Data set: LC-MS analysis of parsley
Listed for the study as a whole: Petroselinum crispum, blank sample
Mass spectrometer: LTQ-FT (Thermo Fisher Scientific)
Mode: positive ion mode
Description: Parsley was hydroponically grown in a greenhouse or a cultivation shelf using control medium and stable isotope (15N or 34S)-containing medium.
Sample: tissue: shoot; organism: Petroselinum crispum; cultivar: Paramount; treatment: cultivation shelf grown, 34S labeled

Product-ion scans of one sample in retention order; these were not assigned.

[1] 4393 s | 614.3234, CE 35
1) 280.0719=13
2) 294.9606=21
3) 298.2927=12
4) 342.8255=11
5) 343.9937=20
6) 362.2482=32
7) 368.1444=10
8) 368.9080=10
9) 379.2689=14
10) 386.9358=20
11) 430.2964=15
12) 438.8859=11
13) 487.6570=15
14) 508.1845=16
15) 530.4742=12
16) 531.3604=13
17) 544.1944=16
18) 554.5988=18
19) 562.2622=10
20) 568.1618=23
21) 569.4827=19
22) 571.3915=14
23) 581.3727=16
24) 583.7753=21
25) 584.6694=16
26) 595.3842=28
27) 596.3701=100
28) 597.3212=31

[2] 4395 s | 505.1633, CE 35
1) 179.1401=10
2) 253.1895=100
3) 254.2180=64
4) 263.2568=7
5) 264.1056=8
6) 271.7062=5
7) 277.0071=6
8) 279.2957=5
9) 302.3404=4
10) 322.2847=5
11) 344.3216=6
12) 345.2115=5
13) 365.1954=8
14) 375.1050=4
15) 380.2872=81
16) 388.7429=10
17) 398.4525=88
18) 408.8219=9
19) 422.4649=9
20) 425.7453=10
21) 432.3230=6
22) 460.2333=12
23) 470.4797=18
24) 477.5530=6
25) 483.4363=9
26) 487.5030=47
27) 488.3017=24
28) 490.2384=4

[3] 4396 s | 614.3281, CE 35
1) 253.1008=17
2) 293.1048=13
3) 341.9695=13
4) 348.3876=14
5) 351.2755=13
6) 360.7441=21
7) 361.9661=44
8) 367.1720=13
9) 487.1100=19
10) 488.2719=30
11) 495.0278=14
12) 511.7921=25
13) 516.3836=20
14) 524.7726=22
15) 526.9538=16
16) 530.1838=11
17) 539.5416=11
18) 553.4778=16
19) 568.3904=56
20) 570.7568=15
21) 573.0972=16
22) 578.3536=12
23) 581.4805=14
24) 585.3935=12
25) 587.2355=11
26) 592.1251=12
27) 595.6034=92
28) 596.5158=100

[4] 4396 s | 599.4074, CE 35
1) 203.1989=3
2) 207.1122=4
3) 209.0459=4
4) 221.1515=11
5) 222.1923=6
6) 223.1737=5
7) 233.1847=3
8) 235.2689=3
9) 259.1255=4
10) 281.2032=3
11) 282.2115=3
12) 299.2780=3
13) 300.2442=3
14) 360.3638=3
15) 365.3626=5
16) 366.2321=4
17) 377.3192=4
18) 378.2995=6
19) 416.3372=4
20) 418.4342=3
21) 442.3091=4
22) 507.3909=18
23) 508.4351=100
24) 509.4566=24
25) 564.4728=12
26) 565.5560=3
27) 582.5150=67
28) 583.5543=16

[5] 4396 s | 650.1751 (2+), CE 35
1) 398.0375=17
2) 524.0873=100
3) 603.9474=4
4) 616.4830=9
5) 631.3735=2

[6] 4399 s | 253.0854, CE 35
1) 107.0035=3
2) 129.0416=6
3) 150.9736=100
4) 152.0351=7
5) 155.1526=4
6) 168.9996=3
7) 179.0531=2
8) 183.2069=2
9) 185.0668=2
10) 197.1030=8
11) 225.1087=13
12) 238.1307=11
13) 239.0618=4

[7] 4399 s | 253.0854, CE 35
1) 129.1017=11
2) 151.0110=100
3) 152.0589=48
4) 152.8502=3
5) 183.0834=3
6) 187.1970=4
7) 226.2670=4
8) 238.1187=19
9) 239.1490=11

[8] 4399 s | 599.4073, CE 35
1) 208.1476=3
2) 209.1870=4
3) 210.1588=4
4) 221.1416=12
5) 222.2560=11
6) 282.1713=4
7) 287.2822=3
8) 299.2911=4
9) 360.3593=4
10) 364.3242=4
11) 365.3093=5
12) 366.2811=4
13) 374.4575=3
14) 377.4618=3
15) 378.3556=6
16) 391.3922=3
17) 416.3954=4
18) 442.1496=10
19) 490.5355=5
20) 494.3992=5
21) 507.5881=29
22) 508.4688=100
23) 509.5067=24
24) 526.5657=4
25) 564.5574=12
26) 565.5167=4
27) 582.5097=76
28) 583.5541=16

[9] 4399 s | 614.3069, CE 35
1) 215.2013=22
2) 224.1787=21
3) 310.9175=28
4) 355.2878=42
5) 361.9962=68
6) 367.2558=35
7) 373.3960=25
8) 414.4641=25
9) 445.1019=19
10) 479.9672=40
11) 481.5054=24
12) 487.8803=69
13) 516.1767=23
14) 521.9791=32
15) 525.5015=23
16) 528.3391=29
17) 540.2989=19
18) 553.3190=29
19) 554.4805=23
20) 568.4312=55
21) 577.1331=21
22) 578.5817=26
23) 581.4881=19
24) 583.0886=23
25) 595.2707=93
26) 596.0379=100
27) 596.8049=31
28) 599.2756=36

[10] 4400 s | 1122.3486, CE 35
1) 348.1166=5
2) 367.2064=16
3) 453.3281=5
4) 455.1779=6
5) 519.2240=14
6) 554.9362=7
7) 571.2182=5
8) 575.1245=5
9) 580.9315=10
10) 666.0131=19
11) 727.0723=6
12) 767.8411=9
13) 778.0773=12
14) 871.8403=5
15) 878.2155=32
16) 879.1667=16
17) 890.0492=27
18) 890.8876=32
19) 891.6115=5
20) 923.6383=9
21) 957.2467=6
22) 958.6084=11
23) 969.8270=7
24) 977.5457=7
25) 990.0884=100
26) 990.9553=25
27) 996.4127=6
28) 1103.4973=29

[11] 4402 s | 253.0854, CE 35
1) 102.9141=3
2) 129.0676=12
3) 150.9905=100
4) 152.1741=9
5) 167.1343=3
6) 169.0901=4
7) 179.0608=4
8) 197.0983=6
9) 225.2442=7
10) 238.1437=14
11) 239.1806=3

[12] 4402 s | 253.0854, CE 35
1) 102.9960=4
2) 128.9918=17
3) 150.9594=100
4) 152.0494=14
5) 167.0562=3
6) 169.0787=3
7) 197.2116=5
8) 225.1985=7
9) 238.1497=12
10) 239.1230=7

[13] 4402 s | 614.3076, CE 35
1) 253.2071=17
2) 255.0844=17
3) 261.1107=15
4) 318.8245=16
5) 362.7670=12
6) 414.1312=17
7) 460.2995=13
8) 462.1091=12
9) 463.2642=17
10) 479.0780=17
11) 487.9377=40
12) 489.2645=12
13) 517.9673=12
14) 529.2828=12
15) 532.5107=14
16) 533.4175=20
17) 539.2388=21
18) 564.2458=23
19) 568.2004=25
20) 577.3177=16
21) 578.3431=12
22) 581.5493=14
23) 582.4723=24
24) 586.9714=12
25) 595.4833=100
26) 596.5153=51
27) 597.1700=38
28) 597.9948=15

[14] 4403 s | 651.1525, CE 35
1) 271.0959=58
2) 398.1105=7
3) 433.2261=3
4) 475.1434=3
5) 519.1369=36
6) 524.3743=100
7) 525.2936=4
8) 565.0842=3
9) 617.4279=5

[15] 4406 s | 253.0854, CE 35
1) 128.9923=10
2) 151.0647=100
3) 152.1058=13
4) 167.1433=5
5) 185.2050=4
6) 197.2147=3
7) 225.0890=11
8) 238.0935=18
9) 239.2073=7

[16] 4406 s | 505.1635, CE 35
1) 146.0547=5
2) 211.1902=6
3) 231.1769=7
4) 253.1810=100
5) 259.2663=9
6) 266.8811=6
7) 278.7283=6
8) 301.0180=13
9) 349.3272=5
10) 355.2516=8
11) 361.2661=5
12) 362.3150=12
13) 367.3131=24
14) 393.4252=6
15) 402.2948=6
16) 405.3237=5
17) 417.3107=7
18) 440.2453=11
19) 441.1280=7
20) 444.2003=5
21) 447.3382=17
22) 458.3860=5
23) 459.3617=5
24) 461.7081=28
25) 469.3810=19
26) 477.3107=7
27) 486.3929=35
28) 487.3621=64

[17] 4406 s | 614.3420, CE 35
1) 223.1523=19
2) 263.1799=29
3) 285.1186=21
4) 317.1349=18
5) 329.8199=17
6) 343.1918=22
7) 360.3259=19
8) 381.2913=19
9) 384.9927=26
10) 423.3659=20
11) 464.0895=28
12) 479.4009=49
13) 488.5112=23
14) 500.0271=17
15) 519.9207=18
16) 527.3210=26
17) 539.2604=24
18) 558.5244=25
19) 564.2469=20
20) 570.7076=25
21) 577.4958=26
22) 580.9515=29
23) 581.5646=41
24) 582.4612=32
25) 595.5645=100
26) 596.6582=98
27) 601.8410=31
28) 605.8611=25

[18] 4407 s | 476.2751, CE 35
1) 335.3427=100
2) 458.2446=5

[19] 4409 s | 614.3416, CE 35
1) 248.8998=17
2) 263.2385=15
3) 268.1441=25
4) 356.4055=23
5) 359.3482=20
6) 398.4104=17
7) 420.5054=23
8) 432.9128=15
9) 441.2975=18
10) 447.7676=15
11) 474.1451=32
12) 479.4809=22
13) 481.0292=15
14) 483.4748=17
15) 487.2997=21
16) 497.3515=17
17) 516.0469=15
18) 553.7117=40
19) 555.7890=42
20) 568.0422=49
21) 579.0204=25
22) 581.4346=36
23) 582.3561=17
24) 591.1048=50
25) 595.6566=38
26) 596.3977=100
27) 597.3689=44
28) 605.9719=28

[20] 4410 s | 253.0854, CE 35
1) 128.9539=15
2) 129.9754=12
3) 150.9755=80
4) 151.9906=100
5) 153.0062=16
6) 169.0271=3
7) 170.1413=3
8) 172.1084=3
9) 180.0856=7
10) 183.0584=2
11) 186.1030=4
12) 198.1790=10
13) 208.0490=5
14) 212.1064=3
15) 226.1306=17
16) 227.1861=4
17) 237.0518=6
18) 238.0779=7
19) 239.1641=37
20) 240.2197=8

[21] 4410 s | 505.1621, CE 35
1) 145.1600=10
2) 253.2563=75
3) 285.2310=9
4) 287.2865=9
5) 297.1271=9
6) 301.2480=26
7) 319.2583=17
8) 327.3249=12
9) 359.1689=15
10) 364.3959=10
11) 371.1282=8
12) 375.3623=9
13) 381.3070=8
14) 407.2674=16
15) 420.3800=11
16) 422.4427=9
17) 431.3213=10
18) 435.0240=10
19) 443.3562=10
20) 459.4112=47
21) 461.9890=9
22) 464.2598=13
23) 469.3395=27
24) 475.3694=9
25) 476.1668=10
26) 487.3316=100
27) 489.7253=12
28) 496.4342=24

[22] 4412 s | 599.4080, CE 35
1) 195.1660=2
2) 203.2064=3
3) 207.2079=4
4) 209.1901=6
5) 221.0192=17
6) 223.2429=3
7) 233.1589=4
8) 237.1183=5
9) 247.1433=3
10) 251.2268=2
11) 261.1885=2
12) 263.1832=2
13) 281.2896=8
14) 287.2862=3
15) 299.1920=5
16) 359.3281=2
17) 364.3940=3
18) 365.4210=3
19) 373.2739=4
20) 377.3479=5
21) 391.3796=6
22) 415.3980=3
23) 441.3998=7
24) 489.5067=6
25) 493.4005=4
26) 507.4402=100
27) 563.5224=8
28) 581.5408=43

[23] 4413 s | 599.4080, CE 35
1) 203.2114=3
2) 207.2332=4
3) 209.1079=7
4) 221.1633=17
5) 223.2054=2
6) 233.2115=4
7) 249.1798=2
8) 261.2477=2
9) 281.3014=6
10) 299.2199=3
11) 359.3765=2
12) 364.2579=6
13) 365.2969=5
14) 373.1639=5
15) 377.3807=4
16) 391.2894=7
17) 401.2095=3
18) 415.3364=3
19) 423.3749=2
20) 441.4686=8
21) 489.4906=4
22) 493.4539=3
23) 507.4266=100
24) 508.5159=28
25) 563.4869=9
26) 564.5845=4
27) 581.4839=45
28) 582.5499=19

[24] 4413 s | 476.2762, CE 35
1) 335.3141=100
2) 458.1821=4

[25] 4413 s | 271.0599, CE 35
1) 119.0120=15
2) 120.9710=11
3) 142.9976=4
4) 145.0033=13
5) 147.0928=3
6) 151.1966=3
7) 152.9658=100
8) 154.0363=3
9) 169.0253=5
10) 171.1091=8
11) 173.0310=4
12) 183.0089=7
13) 184.1879=3
14) 185.1097=8
15) 193.1543=7
16) 197.0038=5
17) 201.0958=8
18) 203.1268=17
19) 211.0401=3
20) 215.0885=6
21) 225.0126=12
22) 227.9715=3
23) 229.0611=21
24) 235.1454=4
25) 239.1413=7
26) 243.1479=7
27) 253.2234=55
28) 262.2305=8

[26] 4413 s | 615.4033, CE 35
1) 195.0329=4
2) 203.1068=3
3) 207.2063=3
4) 209.2063=5
5) 221.2262=12
6) 233.2362=5
7) 275.2955=4
8) 285.2683=5
9) 286.1398=4
10) 303.1672=3
11) 347.2763=3
12) 353.3240=4
13) 363.4178=5
14) 364.2859=3
15) 377.3539=4
16) 389.4413=6
17) 411.4636=4
18) 417.2101=3
19) 429.2919=4
20) 441.3829=4
21) 457.5188=4
22) 505.4776=6
23) 509.4786=7
24) 523.3925=100
25) 557.4859=6
26) 579.4470=10
27) 596.7996=7
28) 597.4305=63

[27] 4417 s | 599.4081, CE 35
1) 203.0728=3
2) 207.2275=3
3) 209.2181=5
4) 221.1595=15
5) 223.2146=3
6) 233.2858=3
7) 235.1938=3
8) 237.2084=3
9) 247.1705=3
10) 261.1004=3
11) 273.2378=2
12) 274.7476=3
13) 281.1715=7
14) 287.2588=4
15) 299.2752=5
16) 364.2698=3
17) 365.2977=3
18) 373.3311=3
19) 377.3025=6
20) 391.2880=3
21) 415.4058=5
22) 441.4570=7
23) 489.3765=7
24) 493.3300=5
25) 507.3749=100
26) 525.4272=3
27) 563.5767=8
28) 581.4512=39

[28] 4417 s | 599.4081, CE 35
1) 207.0538=3
2) 209.0961=5
3) 221.0915=17
4) 223.1871=2
5) 233.2401=5
6) 235.2646=3
7) 237.1924=3
8) 247.1072=3
9) 281.2022=7
10) 287.2391=3
11) 299.2267=4
12) 359.3102=4
13) 364.3182=5
14) 365.3780=3
15) 373.3271=4
16) 377.3380=5
17) 391.4008=5
18) 415.3689=4
19) 441.3886=10
20) 489.4223=3
21) 493.3654=4
22) 507.3941=100
23) 508.4947=25
24) 525.4030=3
25) 563.4556=10
26) 564.6026=4
27) 581.4631=49
28) 582.4476=19

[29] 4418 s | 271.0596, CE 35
1) 109.1443=6
2) 119.0090=12
3) 121.0053=6
4) 137.0413=9
5) 145.0550=31
6) 152.9694=100
7) 154.0423=8
8) 155.1366=4
9) 163.0024=5
10) 168.9763=5
11) 171.0874=7
12) 173.0413=12
13) 193.2423=12
14) 201.1304=6
15) 203.1433=23
16) 211.0837=11
17) 215.1775=6
18) 225.1651=29
19) 229.1113=54
20) 230.0376=4
21) 232.2680=4
22) 240.2844=6
23) 243.1622=17
24) 246.9614=4
25) 252.0564=5
26) 253.0701=61
27) 254.1431=4
28) 256.1133=5

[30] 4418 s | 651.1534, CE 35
1) 271.0555=100
2) 313.0602=2
3) 403.2399=3
4) 433.0533=9
5) 475.2902=4
6) 519.1677=61
7) 565.2065=5
8) 632.7316=5

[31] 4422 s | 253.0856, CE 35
1) 102.9115=3
2) 128.9385=10
3) 150.9579=100
4) 152.0725=4
5) 167.0852=2
6) 179.0920=2
7) 185.0867=4
8) 191.1437=2
9) 197.1195=8
10) 198.0800=2
11) 207.0663=3
12) 211.1516=2
13) 225.1142=7
14) 238.0617=15

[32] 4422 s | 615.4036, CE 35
1) 202.9985=2
2) 207.2313=6
3) 209.0764=3
4) 211.0287=2
5) 221.1121=14
6) 259.2551=3
7) 271.2296=3
8) 273.2863=3
9) 287.2462=5
10) 289.1763=2
11) 311.1895=2
12) 351.3107=2
13) 359.3758=2
14) 363.3912=3
15) 364.3220=2
16) 373.2222=3
17) 389.3176=7
18) 411.4224=3
19) 417.3888=5
20) 457.5009=5
21) 505.4852=10
22) 509.3864=8
23) 523.4302=100
24) 539.4258=2
25) 541.4916=4
26) 557.3917=7
27) 579.5803=11
28) 597.4421=63

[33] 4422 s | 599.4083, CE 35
1) 181.0062=2
2) 207.1704=3
3) 209.1507=6
4) 221.1803=13
5) 233.1606=3
6) 237.1159=2
7) 239.2546=2
8) 247.1698=3
9) 259.1481=2
10) 261.1665=3
11) 281.2859=5
12) 299.3117=4
13) 319.3799=2
14) 359.3126=4
15) 364.3492=4
16) 365.3188=2
17) 373.3165=4
18) 377.4146=5
19) 401.3857=3
20) 415.2770=4
21) 417.2034=2
22) 441.4646=8
23) 489.3919=5
24) 493.4772=3
25) 507.4515=100
26) 525.3278=3
27) 563.6118=8
28) 581.4493=44

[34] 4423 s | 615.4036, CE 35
1) 207.1812=3
2) 221.1006=14
3) 233.0703=3
4) 237.1062=3
5) 247.1419=3
6) 275.1163=3
7) 287.3431=6
8) 363.2486=4
9) 377.4466=4
10) 387.4236=3
11) 389.3030=7
12) 390.2847=3
13) 411.4109=4
14) 417.5035=4
15) 429.3398=3
16) 439.4030=4
17) 457.4317=3
18) 505.4210=9
19) 509.2896=7
20) 523.4112=100
21) 524.4734=26
22) 541.4536=5
23) 557.4500=8
24) 558.4322=3
25) 579.4153=10
26) 580.5253=3
27) 597.4587=61
28) 598.5331=25

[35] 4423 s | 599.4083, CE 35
1) 207.1631=5
2) 209.1513=5
3) 221.1726=19
4) 233.2307=6
5) 237.2159=3
6) 259.2974=4
7) 281.1606=7
8) 286.3016=3
9) 287.2288=5
10) 299.1349=6
11) 359.3102=5
12) 364.3915=4
13) 365.3715=4
14) 373.3397=4
15) 377.4332=8
16) 391.2957=6
17) 401.3504=4
18) 415.4327=5
19) 441.3734=11
20) 489.3978=5
21) 493.4766=4
22) 507.3937=100
23) 508.3989=32
24) 525.5305=4
25) 563.5541=7
26) 564.4562=5
27) 581.4594=54
28) 582.5286=24

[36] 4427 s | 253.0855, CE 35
1) 128.8758=13
2) 129.9793=2
3) 145.1528=3
4) 151.0630=100
5) 152.0876=6
6) 161.1952=3
7) 167.1475=3
8) 179.0624=3
9) 193.0037=2
10) 197.1553=4
11) 211.1151=3
12) 225.1697=11
13) 238.0720=14

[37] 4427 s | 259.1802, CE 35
1) 144.0122=100
2) 161.0042=59
3) 242.1072=33

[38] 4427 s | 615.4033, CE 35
1) 195.0094=3
2) 203.0671=3
3) 209.2106=3
4) 221.0330=16
5) 233.1909=3
6) 237.2510=3
7) 247.1790=3
8) 249.2837=3
9) 287.2148=4
10) 363.3611=3
11) 364.3635=3
12) 389.3921=8
13) 390.2828=3
14) 407.2551=3
15) 411.4895=4
16) 417.4258=5
17) 457.4194=4
18) 505.4268=7
19) 506.4836=3
20) 509.4462=8
21) 523.4034=100
22) 524.3740=24
23) 541.3386=6
24) 557.4016=7
25) 579.4269=11
26) 580.5040=3
27) 597.4617=64
28) 598.4424=24

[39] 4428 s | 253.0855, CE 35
1) 103.0058=1
2) 129.0476=2
3) 150.9874=16
4) 152.0682=2
5) 168.9870=1
6) 197.0588=1
7) 225.2085=1
8) 238.0509=3
9) 251.1375=1
10) 253.0874=100

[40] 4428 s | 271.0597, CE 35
1) 119.1028=17
2) 120.9245=13
3) 145.0709=7
4) 153.0616=100
5) 153.9952=14
6) 159.1406=7
7) 163.0868=10
8) 172.0739=6
9) 186.9667=7
10) 189.1064=5
11) 193.2291=20
12) 202.9439=8
13) 211.0190=7
14) 211.9850=7
15) 214.1257=6
16) 215.1824=6
17) 217.0175=13
18) 225.1870=17
19) 225.9365=7
20) 229.1710=34
21) 229.8940=7
22) 236.1393=7
23) 243.0480=30
24) 243.7333=5
25) 250.1082=12
26) 253.2010=77
27) 254.8124=6
28) 262.2398=7

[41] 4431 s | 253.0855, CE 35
1) 123.1324=2
2) 128.9967=6
3) 151.0122=100
4) 152.0441=6
5) 178.9527=3
6) 182.1334=3
7) 185.2040=7
8) 193.1351=3
9) 197.0918=5
10) 211.1844=2
11) 225.1674=11
12) 235.2583=2
13) 238.0164=26

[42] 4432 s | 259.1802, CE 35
1) 144.0203=100
2) 160.9966=56
3) 242.1675=36

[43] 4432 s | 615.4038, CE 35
1) 203.0948=3
2) 207.1619=5
3) 209.1880=3
4) 221.0974=15
5) 249.2369=3
6) 287.3559=4
7) 321.2110=3
8) 363.2781=5
9) 364.2127=4
10) 373.3895=3
11) 377.3238=3
12) 389.3052=8
13) 417.3890=4
14) 429.4626=5
15) 457.2764=4
16) 465.3260=3
17) 505.5137=10
18) 506.5634=5
19) 509.4316=6
20) 523.4229=100
21) 524.4725=32
22) 541.4203=4
23) 557.4175=7
24) 558.5389=4
25) 579.4732=10
26) 580.5838=3
27) 597.4583=63
28) 598.5372=24

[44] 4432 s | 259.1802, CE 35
1) 144.0259=100
2) 145.0331=28
3) 160.9980=62
4) 162.0821=16
5) 242.1642=38
6) 243.2170=16

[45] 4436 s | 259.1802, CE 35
1) 144.0359=100
2) 160.9714=60
3) 242.1337=35

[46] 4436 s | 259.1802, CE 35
1) 144.0744=100
2) 145.0497=21
3) 161.0249=60
4) 162.1151=12
5) 242.1406=38
6) 243.2551=14

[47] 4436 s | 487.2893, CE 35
1) 208.9546=7
2) 294.6852=8
3) 297.3612=7
4) 299.3594=5
5) 303.1780=6
6) 325.2287=13
7) 340.2575=6
8) 377.3425=16
9) 385.1577=7
10) 410.4454=10
11) 413.2980=12
12) 414.7951=6
13) 421.2500=7
14) 422.4444=6
15) 427.3670=8
16) 428.4950=7
17) 431.1455=12
18) 433.4638=7
19) 439.2878=7
20) 441.2333=12
21) 444.8454=8
22) 445.9005=12
23) 451.3755=11
24) 466.5557=14
25) 468.2988=6
26) 469.3105=100
27) 470.1924=9
28) 478.3000=12

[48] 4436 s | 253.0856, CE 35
1) 129.0141=9
2) 150.9898=100
3) 152.0235=11
4) 185.0289=3
5) 197.0684=5
6) 225.1559=9
7) 238.0332=18

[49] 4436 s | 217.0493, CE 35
1) 145.0601=2
2) 173.0416=13
3) 189.0408=8
4) 202.0019=100

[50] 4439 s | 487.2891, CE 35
1) 193.1727=7
2) 219.0710=6
3) 295.0748=16
4) 297.0652=4
5) 325.2570=44
6) 343.3438=7
7) 372.3675=5
8) 375.1831=11
9) 377.3230=13
10) 399.4518=6
11) 405.9984=4
12) 409.4557=6
13) 413.0854=6
14) 422.4480=6
15) 426.2558=5
16) 427.3670=4
17) 429.3067=10
18) 431.3889=7
19) 433.2822=9
20) 440.7377=14
21) 441.4154=21
22) 445.8031=8
23) 451.3285=18
24) 459.9092=4
25) 469.3420=100
26) 470.2726=5
27) 477.9828=7
28) 478.8638=6

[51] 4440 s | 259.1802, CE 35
1) 144.0504=100
2) 145.1040=20
3) 161.0036=62
4) 162.0175=13
5) 242.1325=38
6) 243.2202=12
